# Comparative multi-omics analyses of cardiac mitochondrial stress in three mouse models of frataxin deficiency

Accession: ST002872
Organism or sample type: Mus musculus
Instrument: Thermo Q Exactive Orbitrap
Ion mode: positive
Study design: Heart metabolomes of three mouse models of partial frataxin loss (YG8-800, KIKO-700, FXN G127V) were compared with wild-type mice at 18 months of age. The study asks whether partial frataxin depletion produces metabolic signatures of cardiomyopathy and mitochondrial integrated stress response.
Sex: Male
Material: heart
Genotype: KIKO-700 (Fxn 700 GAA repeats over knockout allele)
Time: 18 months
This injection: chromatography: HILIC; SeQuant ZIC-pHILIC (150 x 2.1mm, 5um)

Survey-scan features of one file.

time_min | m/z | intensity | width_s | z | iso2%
5.54 | 326.207 | 9.9e4 | 41 | - | -
5.54 | 140.143 | 5.1e4 | 16 | - | -
5.54 | 165.926 | 4.4e4 | 17 | - | -
5.54 | 394.096 | 3.8e4 | 7 | - | -
5.54 | 426.028 | 3.5e4 | 10 | - | -
5.54 | 126.128 | 3.1e4 | 15 | - | -
5.54 | 153.090 | 3.0e4 | 26 | - | -
5.54 | 435.073 | 2.9e4 | 5 | - | -
5.54 | 102.034 | 2.8e4 | 17 | - | -
5.56 | 274.090 | 3.1e5 | 10 | - | -
5.56 | 162.113 | 3.1e5 | 5 | - | -
5.56 | 132.077 | 3.1e5 | 4 | - | -
5.56 | 275.110 | 2.7e5 | 15 | - | -
5.56 | 204.123 | 1.8e5 | 6 | - | -
5.56 | 290.196 | 1.6e5 | 14 | 1 | -
5.56 | 229.155 | 1.6e5 | 22 | - | -
5.56 | 117.139 | 1.5e5 | 14 | - | -
5.56 | 224.165 | 1.0e5 | 30 | - | -
5.56 | 147.077 | 8.4e4 | 6 | - | -
5.56 | 317.131 | 7.2e4 | 9 | - | -
5.56 | 348.071 | 7.1e4 | 5 | - | -
5.56 | 136.069 | 6.8e4 | 13 | - | -
5.56 | 114.061 | 4.7e4 | 23 | - | -
5.56 | 234.041 | 4.5e4 | 9 | - | -
5.56 | 148.060 | 4.1e4 | 14 | - | -
5.56 | 175.119 | 3.8e4 | 25 | - | -
5.56 | 136.071 | 3.3e4 | 14 | - | -
5.56 | 298.162 | 3.2e4 | 11 | - | -
5.58 | 176.140 | 1.4e5 | 27 | - | -
5.58 | 166.086 | 1.3e5 | 39 | - | -
5.58 | 253.128 | 1.3e5 | 14 | - | -
5.58 | 158.044 | 5.7e4 | 11 | - | -
5.58 | 74.071 | 4.0e4 | 38 | - | -
5.58 | 163.087 | 3.1e4 | 31 | - | -
5.58 | 122.060 | 2.6e4 | 55 | - | -
5.60 | 212.059 | 1.7e5 | 14 | - | -
5.60 | 113.071 | 1.1e5 | 23 | - | -
5.60 | 196.097 | 1.0e5 | 15 | - | -
5.60 | 420.332 | 3.4e4 | 44 | - | -
5.60 | 393.298 | 3.4e4 | 39 | - | -
5.60 | 192.945 | 3.2e4 | 27 | - | -
5.60 | 128.082 | 3.1e4 | 33 | - | -
5.60 | 311.181 | 2.8e4 | 14 | - | -
5.60 | 200.165 | 2.6e4 | 18 | - | -
5.62 | 270.155 | 1.4e5 | 16 | - | -
5.62 | 298.186 | 1.1e5 | 11 | - | -
5.62 | 252.108 | 7.6e4 | 16 | - | -
5.62 | 138.069 | 3.7e4 | 26 | - | -
5.64 | 162.076 | 1.4e5 | 15 | - | -
5.64 | 257.113 | 7.4e4 | 16 | - | -
5.64 | 172.170 | 4.6e4 | 83 | - | -
5.64 | 220.064 | 3.1e4 | 6 | - | -
5.66 | 136.058 | 1.3e5 | 16 | - | -
5.66 | 249.121 | 3.6e4 | 8 | - | -
5.68 | 232.115 | 4.1e4 | 16 | - | -
5.70 | 114.062 | 1.1e5 | 10 | - | -
5.70 | 136.112 | 7.9e4 | 39 | - | -
5.73 | 114.070 | 1.0e5 | 18 | - | -
5.73 | 100.039 | 6.2e4 | 39 | - | -
5.73 | 173.092 | 4.0e4 | 17 | - | -
5.73 | 228.123 | 3.7e4 | 14 | - | -
5.73 | 170.118 | 3.7e4 | 18 | - | -
5.73 | 265.956 | 2.6e4 | 21 | - | -
5.75 | 177.075 | 1.1e5 | 18 | - | -
5.75 | 126.066 | 9.1e4 | 93 | - | -
5.75 | 274.165 | 7.7e4 | 19 | - | -
5.75 | 188.128 | 3.4e4 | 25 | - | -
5.77 | 152.022 | 1.3e5 | 17 | - | -
5.77 | 125.090 | 3.4e4 | 41 | - | -
5.79 | 115.063 | 2.2e5 | 16 | - | -
5.79 | 249.107 | 9.9e4 | 12 | - | -
5.79 | 148.043 | 5.6e4 | 16 | - | -
5.79 | 253.061 | 3.6e4 | 16 | - | -
5.79 | 86.071 | 3.2e4 | 26 | - | -
5.79 | 240.028 | 3.1e4 | 23 | - | -
5.79 | 205.064 | 3.1e4 | 8 | - | -
5.81 | 196.064 | 2.8e5 | 14 | 1 | -
5.81 | 123.079 | 5.4e4 | 36 | - | -
5.81 | 271.093 | 5.1e4 | 13 | - | -
5.81 | 137.052 | 4.9e4 | 18 | - | -
5.81 | 218.046 | 4.6e4 | 13 | - | -
5.81 | 83.063 | 4.3e4 | 31 | - | -
5.81 | 329.006 | 3.6e4 | 45 | - | -
5.81 | 365.120 | 2.9e4 | 9 | - | -
5.81 | 266.006 | 2.9e4 | 18 | - | -
5.81 | 220.971 | 2.8e4 | 23 | - | -
5.81 | 197.961 | 2.5e4 | 21 | - | -
5.84 | 268.998 | 7.9e4 | 14 | - | -
5.84 | 186.995 | 6.9e4 | 26 | - | -
5.84 | 161.071 | 4.0e4 | 43 | - | -
5.84 | 108.068 | 2.9e4 | 45 | - | -
5.86 | 175.144 | 3.4e5 | 16 | 1 | -
5.86 | 104.107 | 2.3e5 | 16 | - | -
5.86 | 104.992 | 2.2e5 | 54 | - | -
5.86 | 192.102 | 9.0e4 | 26 | - | -
5.86 | 233.197 | 7.9e4 | 12 | - | -
5.86 | 166.072 | 4.7e4 | 13 | - | -
5.86 | 207.081 | 4.2e4 | 26 | - | -
5.86 | 207.124 | 3.9e4 | 31 | - | -
5.86 | 114.073 | 3.6e4 | 7 | - | -
5.86 | 106.086 | 3.4e4 | 39 | - | -
5.86 | 198.043 | 3.3e4 | 13 | - | -
5.86 | 112.087 | 2.9e4 | 39 | - | -
5.86 | 126.091 | 2.7e4 | 49 | - | -
5.88 | 128.954 | 1.7e5 | 33 | - | -
5.88 | 247.004 | 9.0e4 | 29 | - | -
5.88 | 179.995 | 5.2e4 | 18 | - | -
5.88 | 130.123 | 4.7e4 | 31 | - | -
5.88 | 248.164 | 4.4e4 | 41 | - | -
5.88 | 182.081 | 4.3e4 | 21 | - | -
5.90 | 262.982 | 1.0e5 | 27 | - | -
5.90 | 198.011 | 3.8e4 | 34 | - | -
5.90 | 238.987 | 3.1e4 | 30 | - | -
5.90 | 223.009 | 2.9e4 | 31 | - | -
5.90 | 207.018 | 2.7e4 | 26 | - | -
5.92 | 206.028 | 1.1e5 | 43 | - | -
5.92 | 235.129 | 6.3e4 | 17 | - | -
5.92 | 172.097 | 3.3e4 | 37 | - | -
5.95 | 209.052 | 4.5e4 | 31 | - | -
5.95 | 146.980 | 3.3e4 | 35 | - | -
5.95 | 167.055 | 2.5e4 | 25 | - | -
5.97 | 219.137 | 1.2e5 | 14 | - | -
5.97 | 208.097 | 1.0e5 | 19 | - | -
5.97 | 148.122 | 3.5e4 | 13 | - | -
5.99 | 270.170 | 1.3e5 | 18 | 1 | -
5.99 | 159.065 | 8.9e4 | 15 | - | -
5.99 | 87.044 | 6.3e4 | 19 | - | -
5.99 | 120.081 | 3.0e4 | 25 | - | -
6.01 | 85.028 | 5.4e4 | 13 | - | -
6.01 | 406.053 | 4.4e4 | 20 | - | -
6.01 | 431.053 | 4.4e4 | 6 | - | -
6.01 | 447.030 | 3.0e4 | 14 | - | -
6.03 | 240.121 | 3.0e5 | 14 | 1 | -
6.03 | 218.130 | 2.1e5 | 10 | - | -
6.03 | 218.125 | 8.4e4 | 17 | - | -
6.03 | 366.214 | 3.9e4 | 14 | - | -
6.03 | 275.075 | 3.3e4 | 10 | - | -
6.05 | 180.099 | 1.1e5 | 13 | - | -
6.05 | 170.096 | 7.2e4 | 25 | - | -
6.05 | 152.057 | 3.8e4 | 37 | - | -
6.05 | 187.108 | 3.2e4 | 34 | - | -
6.05 | 349.049 | 3.0e4 | 15 | - | -
6.05 | 311.022 | 2.9e4 | 10 | - | -
6.05 | 156.102 | 2.6e4 | 36 | - | -
6.07 | 188.035 | 5.3e4 | 14 | - | -
6.07 | 612.071 | 4.3e4 | 13 | - | -
6.07 | 267.058 | 4.2e4 | 10 | - | -
6.07 | 390.076 | 3.9e4 | 13 | - | -
6.07 | 148.097 | 3.9e4 | 35 | - | -
6.07 | 226.083 | 3.2e4 | 13 | - | -
6.07 | 771.162 | 3.2e4 | 9 | - | -
6.07 | 196.108 | 3.0e4 | 12 | - | -
6.07 | 241.166 | 3.0e4 | 6 | - | -
6.09 | 137.046 | 2.7e5 | 18 | - | -
6.09 | 289.041 | 1.7e5 | 15 | - | -
6.09 | 325.017 | 1.4e5 | 14 | - | -
6.09 | 327.067 | 1.4e5 | 15 | 1 | -
6.09 | 387.046 | 7.4e4 | 14 | - | -
6.09 | 70.065 | 4.7e4 | 9 | - | -
6.09 | 568.120 | 4.2e4 | 10 | - | -
6.09 | 327.015 | 4.0e4 | 13 | - | -
6.09 | 425.048 | 3.4e4 | 15 | - | -
6.09 | 374.018 | 3.3e4 | 14 | - | -
6.09 | 585.052 | 3.3e4 | 10 | - | -
6.09 | 263.031 | 2.9e4 | 19 | - | -
6.12 | 384.071 | 1.8e5 | 17 | 1 | -
6.12 | 368.094 | 9.6e4 | 17 | - | -
6.12 | 117.102 | 7.8e4 | 27 | - | -
6.12 | 343.045 | 6.2e4 | 18 | - | -
6.12 | 242.152 | 4.4e4 | 19 | - | -
6.12 | 235.023 | 3.8e4 | 10 | - | -
6.12 | 259.190 | 3.3e4 | 75 | - | -
6.12 | 134.060 | 3.3e4 | 16 | - | -
6.12 | 360.027 | 3.2e4 | 17 | - | -
6.14 | 263.136 | 7.9e4 | 16 | - | -
6.14 | 199.108 | 6.4e4 | 17 | - | -
6.14 | 386.265 | 5.8e4 | 13 | - | -
6.14 | 225.196 | 5.1e4 | 55 | - | -
6.14 | 446.286 | 3.8e4 | 6 | - | -
6.14 | 127.062 | 3.5e4 | 21 | - | -
6.14 | 177.043 | 3.4e4 | 13 | - | -
6.14 | 587.114 | 2.5e4 | 10 | - | -
6.16 | 181.015 | 5.0e4 | 37 | - | -
6.16 | 215.139 | 5.0e4 | 17 | - | -
6.16 | 192.087 | 4.7e4 | 18 | - | -
6.16 | 147.055 | 4.2e4 | 93 | - | -
6.16 | 113.035 | 3.9e4 | 24 | - | -
6.16 | 357.213 | 3.7e4 | 14 | - | -
6.18 | 374.265 | 4.6e4 | 8 | - | -
6.18 | 342.154 | 3.7e4 | 5 | - | -
6.18 | 352.172 | 3.6e4 | 8 | - | -
6.18 | 102.034 | 3.5e4 | 9 | - | -
6.18 | 200.997 | 3.4e4 | 42 | - | -
6.18 | 294.227 | 2.8e4 | 42 | - | -
6.20 | 175.045 | 2.2e5 | 14 | - | -
6.20 | 229.133 | 1.3e5 | 14 | - | -
6.20 | 191.023 | 1.2e5 | 14 | - | -
6.20 | 70.065 | 1.1e5 | 13 | - | -
6.20 | 193.002 | 5.5e4 | 49 | - | -
6.20 | 207.081 | 5.2e4 | 18 | - | -
